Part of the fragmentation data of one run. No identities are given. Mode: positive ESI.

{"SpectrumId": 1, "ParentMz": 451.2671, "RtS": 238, "peak_mz": [133.0849, 134.1075, 251.1594, 261.1718, 275.1215, 311.2192, 393.2283, 406.2740, 449.2351, 451.2655], "i": [127, 154, 172, 140, 112, 140, 146, 161, 271, 999]}

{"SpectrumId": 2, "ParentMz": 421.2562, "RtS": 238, "peak_mz": [91.0537, 167.0694, 265.1402, 295.2267, 369.2606, 392.1957, 419.1170, 419.1992, 419.2281, 421.2564], "i": [146, 153, 140, 130, 234, 151, 149, 180, 252, 999]}

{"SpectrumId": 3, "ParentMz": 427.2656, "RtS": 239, "peak_mz": [143.1063, 193.0864, 195.1363, 220.0695, 253.1543, 379.2743, 409.2541, 425.2543, 425.2842, 427.2683], "i": [62, 68, 72, 83, 65, 58, 83, 95, 71, 999]}

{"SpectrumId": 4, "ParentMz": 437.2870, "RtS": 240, "peak_mz": [93.0735, 153.0639, 224.1138, 274.0892, 275.2033, 307.1512, 375.0558, 419.2293, 435.2680, 437.2884], "i": [63, 60, 63, 60, 58, 57, 57, 77, 289, 999]}

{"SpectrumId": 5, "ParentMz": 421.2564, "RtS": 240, "peak_mz": [127.1484, 175.0399, 211.1467, 269.1732, 327.1839, 333.1416, 361.2253, 402.3675, 419.2385, 421.2600], "i": [369, 258, 346, 456, 315, 376, 285, 258, 999, 855]}

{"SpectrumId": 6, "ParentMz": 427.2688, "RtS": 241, "peak_mz": [93.0594, 113.0240, 177.0948, 209.1616, 233.1784, 240.1467, 247.1579, 277.1251, 390.3159, 424.2706], "i": [949, 524, 593, 603, 603, 514, 534, 999, 584, 623]}

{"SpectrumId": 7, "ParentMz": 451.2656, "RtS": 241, "peak_mz": [166.0823, 209.1190, 235.0975, 259.1328, 335.1811, 336.1210, 347.1523, 392.1973, 405.2319, 449.2604], "i": [243, 277, 206, 266, 479, 206, 213, 374, 217, 999]}

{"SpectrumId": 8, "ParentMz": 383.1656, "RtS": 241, "peak_mz": [123.0440, 132.0014, 181.0856, 239.1359, 323.0975, 331.2200, 346.1831, 362.2766, 365.2281, 381.2317], "i": [688, 540, 483, 999, 532, 548, 516, 508, 581, 516]}

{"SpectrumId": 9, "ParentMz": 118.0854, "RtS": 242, "peak_mz": [99.0420, 118.0873], "i": [125, 999]}

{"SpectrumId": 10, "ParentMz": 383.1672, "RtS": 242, "peak_mz": [121.0702, 127.1141, 154.1124, 170.9965, 197.1248, 283.1214, 354.1137, 364.2349, 381.2721, 383.1729], "i": [255, 195, 190, 162, 140, 152, 142, 180, 142, 999]}

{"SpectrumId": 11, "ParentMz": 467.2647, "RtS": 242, "peak_mz": [123.0942, 189.0916, 233.1192, 251.1243, 268.1635, 291.1588, 309.1594, 465.2056, 465.2708, 467.2647], "i": [118, 127, 112, 229, 91, 91, 104, 119, 170, 999]}

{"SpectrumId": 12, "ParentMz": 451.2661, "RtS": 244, "peak_mz": [225.1080, 251.1231, 261.1169, 335.1832, 377.1845, 393.2249, 394.2212, 449.2526, 449.2947, 451.2613], "i": [169, 124, 96, 549, 130, 225, 118, 235, 112, 999]}

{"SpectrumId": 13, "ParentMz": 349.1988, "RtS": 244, "peak_mz": [176.1150, 233.1202, 251.1279, 252.1328, 262.1009, 291.2269, 328.1736, 333.2155, 347.1816, 349.1960], "i": [83, 98, 89, 132, 83, 83, 89, 93, 84, 999]}

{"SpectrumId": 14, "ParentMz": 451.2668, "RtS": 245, "peak_mz": [187.1469, 225.1086, 252.1685, 309.1622, 335.1857, 377.1937, 432.2749, 449.2442, 449.2905, 451.2666], "i": [104, 150, 98, 127, 321, 104, 89, 270, 194, 999]}

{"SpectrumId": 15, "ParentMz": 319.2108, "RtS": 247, "peak_mz": [107.0718, 129.0580, 156.0825, 165.0927, 197.1150, 209.0681, 215.1305, 301.2002, 303.1538, 319.2097], "i": [191, 226, 172, 150, 295, 142, 886, 999, 162, 859]}

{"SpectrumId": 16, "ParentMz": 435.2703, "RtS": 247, "peak_mz": [259.0984, 319.1502, 320.1264, 331.2236, 363.1726, 377.1977, 417.2513, 433.0849, 433.2523, 435.2702], "i": [72, 48, 46, 44, 53, 50, 66, 44, 105, 999]}

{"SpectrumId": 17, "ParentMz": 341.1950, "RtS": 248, "peak_mz": [113.0570, 133.0454, 163.0769, 188.9840, 195.0101, 261.2274, 280.2182, 322.1927, 339.1714, 341.1935], "i": [82, 87, 224, 61, 96, 92, 92, 58, 115, 999]}

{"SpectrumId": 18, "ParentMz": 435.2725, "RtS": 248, "peak_mz": [161.1367, 182.0493, 190.0518, 247.1352, 289.1435, 319.1495, 416.2416, 417.2565, 433.2501, 435.2737], "i": [55, 71, 63, 59, 70, 140, 60, 103, 77, 999]}

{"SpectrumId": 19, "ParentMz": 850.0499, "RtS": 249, "peak_mz": [169.1097, 176.0725, 228.9273, 263.0083, 319.9302, 462.0977, 563.9985, 676.0372, 808.0133, 850.0512], "i": [116, 127, 121, 119, 125, 122, 204, 118, 999, 448]}

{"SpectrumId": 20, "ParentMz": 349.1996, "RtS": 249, "peak_mz": [173.1221, 175.0706, 187.1112, 189.1048, 195.1418, 213.1476, 235.1138, 277.2220, 347.1797, 349.1957], "i": [306, 126, 122, 164, 101, 422, 101, 138, 183, 999]}

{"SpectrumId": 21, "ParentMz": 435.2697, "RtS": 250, "peak_mz": [95.0477, 101.0529, 192.0750, 277.2043, 319.1564, 399.2538, 418.2641, 419.2699, 423.1101, 435.2702], "i": [63, 65, 70, 71, 64, 69, 90, 87, 75, 999]}

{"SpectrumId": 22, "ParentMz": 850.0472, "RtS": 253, "peak_mz": [183.1184, 207.0639, 209.0818, 339.9435, 358.2376, 419.2307, 675.9783, 808.0073, 809.0078, 850.0527], "i": [78, 86, 109, 83, 79, 90, 149, 999, 122, 268]}

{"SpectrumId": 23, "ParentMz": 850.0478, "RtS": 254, "peak_mz": [193.1101, 212.0622, 233.0740, 257.1543, 319.9336, 331.1399, 433.2546, 808.0021, 808.9969, 850.0486], "i": [120, 115, 120, 106, 107, 97, 133, 999, 270, 373]}

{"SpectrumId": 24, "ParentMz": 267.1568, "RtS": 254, "peak_mz": [111.0830, 125.0975, 193.0681, 197.1126, 227.0723, 232.8998, 245.0426, 249.1413, 251.2661, 267.1559], "i": [127, 91, 97, 154, 95, 90, 63, 84, 79, 999]}

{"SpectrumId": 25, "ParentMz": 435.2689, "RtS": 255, "peak_mz": [153.0477, 191.0687, 201.1127, 213.1635, 364.2209, 418.2041, 418.2675, 432.2402, 433.2251, 435.2707], "i": [99, 118, 177, 94, 73, 89, 99, 77, 137, 999]}

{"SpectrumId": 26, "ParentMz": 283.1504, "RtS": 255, "peak_mz": [99.0434, 111.1147, 227.2012, 231.1801, 243.2294, 247.2351, 248.1722, 264.2393, 281.1401, 283.1525], "i": [63, 131, 63, 57, 215, 74, 75, 65, 74, 999]}

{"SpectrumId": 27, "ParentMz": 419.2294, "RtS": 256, "peak_mz": [139.0494, 181.0485, 201.1106, 203.1118, 219.1304, 277.0889, 338.0768, 401.2161, 401.2464, 417.2300], "i": [209, 297, 999, 188, 204, 191, 214, 307, 206, 392]}

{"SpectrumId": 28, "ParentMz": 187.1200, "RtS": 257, "peak_mz": [163.0275, 187.1203], "i": [147, 999]}

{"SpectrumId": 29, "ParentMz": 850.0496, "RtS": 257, "peak_mz": [123.0834, 159.0864, 193.0909, 208.0722, 272.1778, 523.9525, 675.9888, 807.9990, 809.0015, 850.0494], "i": [86, 99, 91, 131, 87, 88, 189, 999, 129, 258]}

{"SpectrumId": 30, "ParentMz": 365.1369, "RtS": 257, "peak_mz": [139.0786, 169.0874, 189.1568, 201.0822, 224.1065, 241.1245, 347.1766, 363.1605, 363.2129, 365.1382], "i": [185, 117, 107, 170, 133, 125, 123, 170, 328, 999]}

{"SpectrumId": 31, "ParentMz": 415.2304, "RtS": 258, "peak_mz": [93.0700, 128.0816, 131.0426, 155.1055, 189.1133, 191.0714, 228.1312, 285.2151, 336.2213, 415.2250], "i": [234, 254, 245, 209, 195, 209, 189, 212, 198, 999]}

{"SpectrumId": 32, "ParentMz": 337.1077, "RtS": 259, "peak_mz": [135.0594, 167.0717, 201.0477, 251.1642, 277.2086, 294.1447, 296.9173, 335.2187, 335.2489, 337.1119], "i": [98, 82, 74, 87, 87, 78, 93, 412, 163, 999]}

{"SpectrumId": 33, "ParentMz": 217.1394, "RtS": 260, "peak_mz": [107.0361, 113.9505, 141.1284, 199.1217, 211.0676], "i": [999, 841, 491, 228, 912]}

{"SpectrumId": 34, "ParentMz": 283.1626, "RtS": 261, "peak_mz": [107.0488, 133.0661, 147.0865, 157.0722, 190.1356, 191.1781, 243.2481, 244.2372, 262.2592, 265.2112], "i": [999, 139, 215, 104, 128, 107, 101, 93, 119, 94]}

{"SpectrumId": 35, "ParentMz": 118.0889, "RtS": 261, "peak_mz": [98.9448, 118.0914], "i": [86, 999]}

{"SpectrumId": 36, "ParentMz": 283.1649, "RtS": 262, "peak_mz": [107.0446, 108.0549, 108.1064, 147.1147, 189.1137, 219.2032, 247.1879, 261.2257, 266.1830, 267.1486], "i": [999, 192, 113, 107, 186, 121, 141, 124, 116, 157]}

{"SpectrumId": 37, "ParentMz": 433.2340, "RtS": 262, "peak_mz": [171.0980, 181.0893, 227.1042, 227.1260, 233.1315, 245.1727, 299.0828, 398.2568, 415.2384, 431.3245], "i": [563, 523, 611, 999, 531, 642, 523, 508, 904, 492]}

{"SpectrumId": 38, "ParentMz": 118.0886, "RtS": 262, "peak_mz": [97.0145, 99.9371, 118.0871], "i": [144, 116, 999]}

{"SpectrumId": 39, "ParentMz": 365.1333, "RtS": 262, "peak_mz": [151.0962, 151.1188, 198.0658, 203.1194, 262.0624, 349.2625, 357.2405, 363.1439, 363.2255, 363.2650], "i": [222, 298, 334, 294, 254, 246, 238, 302, 999, 278]}

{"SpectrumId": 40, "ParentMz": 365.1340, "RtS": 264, "peak_mz": [111.0792, 125.0546, 153.0501, 167.0698, 170.0922, 195.1465, 229.0749, 331.1195, 363.2202, 365.1392], "i": [184, 210, 195, 486, 205, 195, 218, 202, 405, 999]}

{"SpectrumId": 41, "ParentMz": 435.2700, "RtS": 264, "peak_mz": [168.0744, 173.0721, 192.0712, 204.0980, 215.1291, 317.1961, 359.1739, 416.2455, 433.2608, 435.2681], "i": [96, 97, 113, 87, 121, 138, 93, 118, 400, 999]}

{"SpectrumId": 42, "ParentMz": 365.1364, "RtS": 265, "peak_mz": [139.0739, 147.0374, 178.0752, 183.0937, 263.1223, 305.0943, 341.2314, 348.2479, 363.1815, 363.2207], "i": [471, 536, 561, 772, 585, 585, 463, 463, 999, 812]}

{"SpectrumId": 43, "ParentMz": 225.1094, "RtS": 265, "peak_mz": [97.0992, 105.0327, 123.0837, 160.9030, 180.1709, 181.1560, 185.0483, 197.1814, 207.0940, 225.1116], "i": [180, 198, 231, 188, 249, 191, 216, 180, 220, 999]}

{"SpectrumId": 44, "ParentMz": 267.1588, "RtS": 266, "peak_mz": [197.0660, 215.1770, 217.0760, 219.1611, 223.2110, 233.1613, 248.1731], "i": [999, 885, 856, 885, 842, 314, 942]}

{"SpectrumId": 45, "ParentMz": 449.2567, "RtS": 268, "peak_mz": [139.0486, 170.0919, 193.1125, 310.1911, 351.2219, 414.2242, 418.2808, 447.2414, 447.2787, 449.2573], "i": [142, 106, 139, 124, 124, 118, 118, 269, 97, 999]}

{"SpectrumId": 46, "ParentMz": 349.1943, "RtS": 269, "peak_mz": [161.0921, 177.0886, 180.0694, 295.2316, 304.2335, 315.1840, 327.1644, 329.2032, 347.1798, 349.1948], "i": [137, 159, 123, 146, 154, 143, 159, 130, 216, 999]}

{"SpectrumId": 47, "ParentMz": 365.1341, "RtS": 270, "peak_mz": [99.1148, 145.0952, 165.0912, 187.1024, 275.1900, 312.2133, 333.1211, 363.1449, 363.2154, 365.1355], "i": [140, 133, 123, 97, 148, 133, 112, 103, 131, 999]}

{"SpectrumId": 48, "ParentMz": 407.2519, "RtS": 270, "peak_mz": [139.0520, 149.1323, 151.1114, 157.0287, 162.0615, 163.1149, 311.1916, 339.2384, 389.2300, 407.2558], "i": [295, 63, 48, 42, 48, 50, 65, 48, 46, 999]}

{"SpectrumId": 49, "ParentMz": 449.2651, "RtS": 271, "peak_mz": [201.1088, 209.1290, 210.0884, 267.0859, 279.1564, 291.1642, 293.1909, 433.2453, 447.2786, 449.2589], "i": [120, 105, 108, 109, 106, 127, 114, 132, 114, 999]}

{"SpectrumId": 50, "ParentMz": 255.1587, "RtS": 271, "peak_mz": [95.0787, 137.1226, 177.1624, 193.1511, 195.1181, 195.1412, 195.1630, 196.1453, 199.0722, 249.0012], "i": [266, 407, 304, 277, 444, 999, 486, 342, 323, 247]}

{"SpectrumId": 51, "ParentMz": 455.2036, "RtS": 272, "peak_mz": [189.1036, 227.1077, 229.1617, 287.1417, 368.1847, 409.1837, 436.2184, 439.3064, 453.2332, 453.2733], "i": [663, 682, 672, 672, 624, 836, 999, 740, 826, 692]}

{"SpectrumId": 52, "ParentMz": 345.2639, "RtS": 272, "peak_mz": [120.0661, 226.1855, 226.2249, 227.1260, 227.1832, 227.1995, 227.2305, 309.1657, 319.1405, 327.1735], "i": [53, 778, 999, 47, 161, 135, 263, 46, 46, 54]}

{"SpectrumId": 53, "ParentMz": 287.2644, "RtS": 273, "peak_mz": [95.0779, 123.0866, 159.0864, 163.0328, 191.1408, 226.1910, 226.2167, 228.1674, 269.1621, 271.2086], "i": [207, 228, 225, 200, 218, 389, 999, 193, 221, 243]}

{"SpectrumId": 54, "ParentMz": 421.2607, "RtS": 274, "peak_mz": [195.1272, 212.0898, 230.0318, 345.1813, 402.2727, 405.0471, 419.2000, 419.2643, 419.2903, 421.2610], "i": [84, 110, 93, 87, 92, 88, 260, 93, 143, 999]}

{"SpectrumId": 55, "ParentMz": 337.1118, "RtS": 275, "peak_mz": [108.0958, 146.1088, 156.0915, 207.0707, 299.2063, 319.1149, 335.1412, 335.1880, 335.2292, 337.1165], "i": [80, 66, 80, 62, 81, 88, 90, 147, 143, 999]}

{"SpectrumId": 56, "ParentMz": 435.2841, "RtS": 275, "peak_mz": [105.0583, 167.0740, 175.0576, 239.1584, 248.0804, 317.1339, 348.1404, 373.2939, 433.2254, 433.2614], "i": [587, 489, 454, 440, 454, 559, 510, 496, 635, 999]}

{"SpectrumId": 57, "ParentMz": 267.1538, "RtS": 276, "peak_mz": [94.0563, 155.0551, 195.1738, 223.0823, 234.2245, 236.2365, 238.2454, 246.2215, 248.2473, 264.2437], "i": [505, 666, 717, 474, 606, 999, 596, 434, 615, 848]}

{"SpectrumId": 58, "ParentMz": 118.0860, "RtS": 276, "peak_mz": [118.0837, 118.1242], "i": [999, 151]}

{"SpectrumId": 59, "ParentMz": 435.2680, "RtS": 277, "peak_mz": [150.0951, 173.9958, 245.1380, 251.1379, 255.1553, 290.2054, 319.1789, 378.2337, 433.2545, 433.2917], "i": [663, 577, 605, 740, 999, 692, 817, 596, 615, 615]}

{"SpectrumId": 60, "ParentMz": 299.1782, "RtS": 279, "peak_mz": [97.0670, 101.0598, 166.1495, 179.1170, 237.9681, 239.2346, 257.2591, 279.1867, 299.1804], "i": [143, 78, 100, 49, 27, 111, 69, 100, 999]}

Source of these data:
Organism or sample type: Homo sapiens
Acquired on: maXis
Preparation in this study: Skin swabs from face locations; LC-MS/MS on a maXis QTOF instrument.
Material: facial skin swab
Time: end of washout, week 4
Treatment: no cleanser (washout, water only)
Project: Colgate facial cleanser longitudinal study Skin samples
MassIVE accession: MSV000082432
